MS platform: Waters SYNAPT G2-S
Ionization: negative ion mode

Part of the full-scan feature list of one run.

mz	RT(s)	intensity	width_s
293.175	1010	1.2e4	361
309.168	1010	4.6e3	361
236.109	1010	2.5e3	244
713.424	1010	2.1e3	600
919.635	1010	2.0e3	104
200.970	1010	1.4e3	200
723.451	1010	1.1e3	283
277.144	1010	9.9e2	239
950.795	1010	8.2e2	20
274.981	1010	6.8e2	200
128.046	1010	6.8e2	306
197.969	1010	6.1e2	177
211.103	1010	5.6e2	216
311.219	1010	4.2e2	376
503.124	1010	4.0e2	187
249.188	1010	3.8e2	257
223.124	1010	3.4e2	61
187.049	1010	3.3e2	139
341.263	1010	3.3e2	174
264.935	1010	3.2e2	119
497.309	1010	3.1e2	55
215.134	1010	2.9e2	43
158.984	1013	7.9e3	238
309.142	1013	1.6e3	235
152.987	1013	7.8e2	187
976.808	1013	7.2e2	26
311.182	1013	6.7e2	128
994.815	1013	4.8e2	35
128.939	1013	4.8e2	300
873.635	1013	4.4e2	119
949.784	1013	4.4e2	32
487.282	1013	4.0e2	216
201.119	1013	4.0e2	283
1021.833	1013	3.5e2	20
411.333	1013	3.2e2	17
964.807	1017	5.8e2	43
241.050	1017	3.2e2	66
920.637	1020	1.5e3	95
990.823	1020	6.5e2	24
195.146	1020	4.7e2	356
287.185	1020	3.5e2	239
329.928	1020	3.1e2	23
243.955	1020	3.0e2	35
932.788	1023	8.6e2	12
277.181	1023	4.8e2	250
310.146	1023	3.7e2	119
978.821	1026	1.0e3	12
297.241	1026	8.9e2	370
308.912	1026	4.2e2	119
237.082	1026	3.3e2	218
475.138	1026	3.0e2	38
195.073	1029	5.9e2	232
1004.838	1029	5.0e2	29
1086.898	1029	4.5e2	26
612.274	1029	4.3e2	195
477.135	1029	4.1e2	90
874.639	1029	3.7e2	76
152.045	1029	3.4e2	151
339.247	1029	3.1e2	102
946.800	1033	5.8e2	18
992.836	1033	4.0e2	32
989.710	1033	3.5e2	151
225.154	1033	3.3e2	286
413.222	1033	3.2e2	152
922.637	1036	3.6e2	47
1018.851	1036	3.4e2	17
209.087	1036	3.0e2	24
960.817	1039	9.2e2	14
1103.789	1039	5.0e2	26
788.915	1042	5.3e2	152
180.122	1042	4.2e2	254
249.035	1042	3.5e2	87
974.830	1046	6.1e2	17
340.933	1046	5.4e2	207
791.432	1046	5.0e2	17
380.261	1049	3.8e2	264
296.949	1049	3.3e2	44
227.133	1052	5.4e2	244
397.214	1052	5.1e2	379
325.161	1052	4.5e2	95
1046.878	1052	4.0e2	35
222.845	1052	4.0e2	180
341.199	1052	3.4e2	46
367.276	1052	3.4e2	261
322.208	1052	3.2e2	87
1036.854	1052	3.1e2	18
367.204	1052	3.0e2	58
411.332	1052	3.0e2	24
987.708	1055	7.4e2	133
1034.877	1055	6.5e2	29
113.937	1055	4.6e2	379
292.946	1055	4.3e2	84
285.206	1058	5.6e2	257
441.283	1058	5.1e2	116
473.287	1058	4.2e2	370
313.198	1058	3.5e2	159
315.192	1058	3.1e2	116
1048.892	1061	4.7e2	20
313.174	1061	4.2e2	41
517.166	1061	3.2e2	66
